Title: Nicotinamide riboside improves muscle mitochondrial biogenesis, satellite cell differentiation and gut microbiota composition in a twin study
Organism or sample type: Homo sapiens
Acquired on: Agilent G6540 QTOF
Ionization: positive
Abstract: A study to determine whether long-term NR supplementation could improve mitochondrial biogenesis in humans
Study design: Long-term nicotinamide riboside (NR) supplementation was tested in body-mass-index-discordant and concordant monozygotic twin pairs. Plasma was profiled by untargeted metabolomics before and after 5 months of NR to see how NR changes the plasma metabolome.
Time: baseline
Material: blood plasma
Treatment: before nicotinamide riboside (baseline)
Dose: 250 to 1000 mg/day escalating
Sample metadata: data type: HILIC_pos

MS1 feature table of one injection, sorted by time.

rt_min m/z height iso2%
10.38 240.181 5.4e2 -
10.38 89.059 4.9e2 -
10.38 375.878 4.5e2 -
10.38 226.181 4.2e2 -
10.39 199.139 7.1e2 -
10.39 393.289 5.1e2 -
10.39 211.142 4.3e2 -
10.40 153.099 7.0e2 -
10.40 344.231 6.5e2 -
10.40 384.344 6.4e2 -
10.40 212.146 5.6e2 -
10.40 274.271 4.9e2 -
10.40 496.418 4.3e2 -
10.40 284.332 4.1e2 -
10.40 372.348 4.1e2 -
10.42 178.123 7.3e2 -
10.42 614.488 6.1e2 -
10.42 168.015 5.9e2 -
10.42 237.233 5.7e2 -
10.42 64.927 4.0e2 -
10.42 428.335 3.8e2 -
10.43 165.112 7.0e2 -
10.43 512.416 4.4e2 -
10.43 125.071 4.2e2 -
10.43 782.639 4.2e2 -
10.43 213.121 3.6e2 -
10.44 150.113 7.0e2 -
10.44 196.128 6.0e2 -
10.44 234.148 5.3e2 -
10.44 344.226 4.8e2 -
10.44 253.185 4.8e2 -
10.44 663.499 4.7e2 -
10.44 236.129 3.7e2 -
10.44 308.270 3.6e2 -
10.45 227.172 6.0e2 -
10.45 251.150 4.7e2 -
10.45 516.385 4.1e2 -
10.45 111.055 3.8e2 -
10.46 318.875 4.9e2 -
10.46 359.371 4.3e2 -
10.46 123.055 4.2e2 -
10.46 755.622 3.6e2 -
10.47 452.396 5.0e2 -
10.47 191.129 4.6e2 -
10.47 193.973 4.2e2 -
10.47 464.373 4.0e2 -
10.47 422.329 3.7e2 -
10.47 359.903 3.7e2 -
10.48 394.165 7.8e2 -
10.48 252.189 7.5e2 -
10.48 284.328 5.0e2 -
10.48 143.117 4.8e2 -
10.48 413.266 4.6e2 -
10.49 59.049 5.4e2 -
10.49 339.905 5.0e2 -
10.49 300.203 4.9e2 -
10.49 340.350 4.5e2 -
10.50 127.086 6.2e2 -
10.50 195.186 5.3e2 -
10.50 322.287 4.5e2 -
10.51 145.076 5.5e2 -
10.51 230.175 5.3e2 -
10.51 136.061 4.8e2 -
10.51 605.385 3.8e2 -
10.51 283.173 3.6e2 -
10.52 157.170 6.0e2 -
10.52 198.158 5.2e2 -
10.53 375.873 5.4e2 -
10.53 211.168 4.3e2 -
10.53 131.961 3.9e2 -
10.54 384.296 6.5e2 -
10.54 208.134 6.4e2 -
10.54 256.264 5.7e2 -
10.54 298.877 4.0e2 -
10.55 225.133 7.7e2 -
10.55 209.135 6.2e2 -
10.55 334.848 5.0e2 -
10.55 350.330 4.2e2 -
10.55 284.206 3.6e2 -
10.56 113.070 6.6e2 -
10.56 344.230 5.9e2 -
10.56 199.169 5.3e2 -
10.56 325.202 4.2e2 -
10.56 59.059 4.1e2 -
10.57 464.805 4.4e2 -
10.57 267.185 4.0e2 -
10.57 273.252 3.8e2 -
10.58 88.076 5.4e2 -
10.58 369.385 5.3e2 -
10.59 273.256 5.0e2 -
10.59 504.266 4.9e2 -
10.59 240.179 4.0e2 -
10.59 197.129 3.8e2 -
10.60 370.282 6.8e2 -
10.60 202.144 5.8e2 -
10.60 374.361 5.1e2 -
10.60 428.337 4.8e2 -
10.60 359.899 4.2e2 -
10.60 181.133 4.1e2 -
10.60 422.325 3.9e2 -
10.61 196.152 7.1e2 -
10.61 145.106 3.7e2 -
10.62 235.153 6.2e2 -
10.62 137.070 4.7e2 -
10.63 238.176 7.0e2 -
10.63 171.112 5.3e2 -
10.63 134.117 4.6e2 -
10.63 252.159 3.7e2 -
10.64 117.091 7.2e2 -
10.64 298.222 6.7e2 -
10.64 209.138 6.5e2 -
10.64 202.142 4.8e2 -
10.64 141.102 4.7e2 -
10.65 310.231 7.8e2 -
10.65 255.234 6.5e2 -
10.65 300.204 5.6e2 -
10.65 229.199 5.3e2 -
10.65 419.317 4.6e2 -
10.65 269.251 3.8e2 -
10.65 325.200 3.6e2 -
10.66 265.164 5.6e2 -
10.66 352.304 5.2e2 -
10.66 195.186 4.9e2 -
10.67 336.322 5.7e2 -
10.68 585.446 6.8e2 -
10.68 296.216 5.3e2 -
10.68 760.584 5.1e2 -
10.69 89.060 7.8e2 -
10.69 282.281 5.2e2 -
10.69 694.494 5.1e2 -
10.69 210.165 5.0e2 -
10.69 622.028 3.7e2 -
10.70 800.616 7.2e2 -
10.70 83.061 5.7e2 -
10.70 640.583 5.3e2 -
10.70 302.913 4.3e2 -
10.70 582.594 4.1e2 -
10.70 114.064 3.8e2 -
10.71 544.417 7.8e2 -
10.71 714.587 5.4e2 -
10.71 226.158 5.3e2 -
10.71 230.890 4.6e2 -
10.71 225.129 4.0e2 -
10.71 183.111 3.9e2 -
10.71 532.438 3.8e2 -
10.71 667.601 3.8e2 -
10.72 700.571 7.1e2 -
10.72 584.469 6.3e2 -
10.72 638.570 6.1e2 -
10.72 742.618 5.8e2 -
10.72 720.575 4.9e2 -
10.72 123.083 4.8e2 -
10.72 666.599 4.7e2 -
10.72 555.422 4.7e2 -
10.73 594.598 7.6e2 -
10.73 766.626 7.2e2 -
10.73 715.693 6.3e2 -
10.73 750.734 6.0e2 -
10.73 627.492 5.8e2 -
10.73 668.614 4.9e2 -
10.73 527.437 4.3e2 -
10.73 744.550 3.6e2 -
10.74 740.638 7.8e2 -
10.74 698.591 7.8e2 -
10.74 728.611 6.9e2 -
10.74 682.602 5.5e2 -
10.74 742.628 5.3e2 -
10.74 605.621 5.1e2 -
10.74 724.606 4.9e2 -
10.74 692.686 4.7e2 -
10.74 551.499 4.0e2 -
10.75 687.698 7.7e2 -
10.75 762.766 7.3e2 -
10.75 311.310 6.6e2 -
10.75 767.648 6.2e2 -
10.75 712.612 5.5e2 -
10.75 733.706 4.8e2 -
10.75 659.666 4.5e2 -
10.75 849.806 3.6e2 -
10.76 757.745 7.7e2 -
10.76 647.666 7.6e2 -
10.76 792.670 6.9e2 -
10.76 645.653 5.9e2 -
10.76 267.178 5.0e2 -
10.76 833.800 4.8e2 -
10.76 863.819 4.7e2 -
10.76 550.626 4.7e2 -
10.76 774.746 4.6e2 -
10.76 837.801 4.4e2 -
10.76 664.698 4.2e2 -
10.77 858.833 5.3e2 -
10.77 803.782 5.1e2 -
10.77 730.746 4.8e2 -
10.77 830.794 4.3e2 -
10.77 727.728 4.1e2 -
10.78 818.798 7.4e2 -
10.78 876.851 6.5e2 -
10.78 159.123 6.5e2 -
10.78 915.867 6.1e2 -
10.78 743.745 5.3e2 -
10.78 820.712 4.5e2 -
10.78 145.076 4.1e2 -
10.79 684.611 7.3e2 -
10.79 706.744 7.0e2 -
10.79 776.776 6.9e2 -
10.79 890.850 5.2e2 -
10.79 796.635 5.2e2 -
10.79 878.839 5.1e2 -
10.79 123.054 4.4e2 -
10.79 955.909 4.4e2 -
10.79 958.911 4.2e2 -
10.79 701.718 4.0e2 -
10.79 931.874 3.6e2 -
10.80 932.896 7.6e2 -
10.80 804.810 6.1e2 -
10.80 789.769 5.8e2 -
10.80 906.845 5.8e2 -
10.80 785.779 5.8e2 -
10.80 976.915 5.4e2 -
10.80 855.817 5.4e2 -
10.80 873.832 5.3e2 -
10.80 707.746 5.2e2 -
10.80 920.879 5.0e2 -
10.80 861.844 4.8e2 -
10.80 820.810 4.5e2 -
10.80 821.810 4.5e2 -
10.80 841.819 4.0e2 -
10.80 883.838 4.0e2 -
10.80 810.721 3.8e2 -
10.81 790.693 7.8e2 -
10.81 902.883 7.2e2 -
10.81 904.884 6.8e2 -
10.81 859.842 6.2e2 -
10.81 862.853 6.1e2 -
10.81 764.676 4.9e2 -
10.81 908.747 4.5e2 -
10.81 827.817 4.4e2 -
10.81 766.692 4.3e2 -
10.82 771.789 6.4e2 -
10.82 835.827 6.3e2 -
10.82 871.846 6.2e2 -
10.82 916.893 5.7e2 -
10.82 780.705 5.6e2 -
10.82 748.783 4.8e2 -
10.82 832.740 4.8e2 -
10.82 821.744 4.6e2 -
10.82 794.714 4.6e2 -
10.82 848.835 4.6e2 -
10.82 846.863 4.4e2 -
10.82 913.855 3.8e2 -
10.83 800.789 6.3e2 -
10.83 818.724 6.1e2 -
10.83 381.338 4.4e2 -
10.83 805.713 4.1e2 -
10.83 829.827 3.8e2 -
10.84 300.290 6.9e2 -
10.84 860.853 5.9e2 -
10.84 683.600 5.6e2 -
10.84 843.846 5.4e2 -
10.84 829.803 4.8e2 -
10.84 832.825 4.5e2 -
10.84 834.757 4.5e2 -
10.84 768.711 4.4e2 -
10.84 302.305 4.3e2 -
10.84 899.860 4.1e2 -
10.84 974.947 3.8e2 -
10.85 918.896 6.0e2 -
10.85 876.868 5.9e2 -
10.85 846.753 4.7e2 -
10.85 833.741 3.9e2 -
10.86 806.719 7.0e2 -
10.86 808.738 4.5e2 -
10.86 804.703 4.5e2 -
10.87 900.798 4.9e2 -
10.87 898.790 4.9e2 -
10.87 111.055 4.6e2 -
10.88 796.733 5.9e2 -
10.88 820.735 5.1e2 -
10.88 409.372 5.0e2 -
10.88 311.186 4.8e2 -
10.88 372.271 4.4e2 -
10.88 601.468 4.2e2 -
10.89 422.348 6.0e2 -
10.89 824.769 5.2e2 -
10.89 378.329 4.7e2 -
10.89 186.931 3.6e2 -
10.90 165.110 3.9e2 -
10.91 902.814 4.4e2 -
10.91 119.089 3.9e2 -
10.92 223.155 6.2e2 -
10.92 279.157 4.7e2 -
10.92 337.323 4.3e2 -
10.92 200.164 4.2e2 -
10.92 619.395 4.0e2 -
10.92 795.656 3.7e2 -
10.93 201.103 7.2e2 -
10.93 363.312 5.7e2 -
10.93 659.513 5.2e2 -
10.93 145.076 4.2e2 -
10.93 152.118 4.1e2 -
10.94 632.417 7.5e2 -
10.94 213.147 5.2e2 -
10.94 225.127 5.1e2 -
10.94 645.496 4.3e2 -
10.94 133.927 4.2e2 -
10.94 572.456 3.6e2 -
10.95 397.335 4.0e2 -
10.97 89.059 4.8e2 -
10.97 334.311 4.7e2 -
10.98 352.231 6.6e2 -
10.99 263.165 6.6e2 -
10.99 107.069 6.1e2 -
10.99 224.132 5.3e2 -
10.99 277.199 4.9e2 -
10.99 676.677 4.6e2 -
10.99 125.091 4.4e2 -
10.99 392.288 4.4e2 -
10.99 312.357 4.3e2 -
10.99 660.472 4.0e2 -
11.00 196.126 4.9e2 -
11.00 281.196 4.4e2 -
11.01 230.176 4.8e2 -
11.01 179.128 4.1e2 -
11.02 300.128 6.6e2 -
11.02 279.162 5.6e2 -
11.02 429.339 5.5e2 -
11.02 327.341 5.2e2 -
11.02 302.305 4.9e2 -
11.02 169.089 4.0e2 -
11.02 549.417 3.7e2 -
11.03 277.201 5.6e2 -
11.03 508.579 5.0e2 -
11.03 454.375 4.5e2 -
11.03 601.463 4.4e2 -
11.03 411.354 3.9e2 -
11.03 536.610 3.6e2 -
11.04 352.320 6.8e2 -
11.04 443.268 4.9e2 -
11.04 237.231 3.9e2 -
11.05 472.276 7.7e2 -
11.05 125.089 5.6e2 -
11.05 564.360 4.0e2 -
11.05 629.503 4.0e2 -
11.05 787.605 3.6e2 -
11.06 602.367 6.5e2 -
11.06 502.286 5.3e2 -
11.06 243.136 5.0e2 -
11.06 516.424 4.5e2 -
11.06 619.365 4.3e2 -
11.07 672.525 7.5e2 -
11.07 243.207 7.3e2 -
11.07 262.254 5.6e2 -
11.07 208.170 4.4e2 -
11.07 312.360 4.4e2 -
11.08 257.223 7.2e2 -
11.08 388.252 7.2e2 -
11.08 327.346 7.1e2 -
11.08 325.199 6.6e2 -
11.08 270.119 5.2e2 -
11.08 622.028 4.4e2 -
11.08 514.417 3.6e2 -
11.09 462.325 5.8e2 -
11.09 309.299 5.5e2 -
11.10 378.326 7.3e2 -
11.10 746.561 6.4e2 -
11.10 319.285 5.9e2 -
11.10 498.400 4.6e2 -
11.10 401.257 4.1e2 -
11.11 532.298 6.6e2 -
11.11 213.147 5.9e2 -
11.11 396.360 4.7e2 -
11.11 352.314 4.4e2 -
11.11 327.199 4.0e2 -
11.11 133.083 3.9e2 -
11.12 176.144 5.1e2 -
11.12 356.314 4.7e2 -
11.12 528.434 4.6e2 -
11.12 209.132 4.1e2 -
11.12 211.089 4.0e2 -
11.13 601.468 5.9e2 -
11.13 311.187 5.1e2 -
11.13 316.322 4.5e2 -
11.13 235.132 4.2e2 -
11.13 535.403 4.1e2 -
11.13 313.326 4.0e2 -
11.14 298.346 6.8e2 -
11.14 352.319 6.0e2 -
11.14 128.107 4.7e2 -
11.15 652.409 4.4e2 -
11.15 755.618 3.9e2 -
11.15 270.277 3.9e2 -
11.16 177.127 7.9e2 -
11.16 112.039 6.9e2 -
11.16 440.360 6.0e2 -
11.16 211.168 5.8e2 -
11.16 172.133 5.0e2 -
11.16 216.196 4.1e2 -
11.16 484.406 4.0e2 -
11.16 311.224 3.7e2 -
11.17 520.332 6.9e2 -
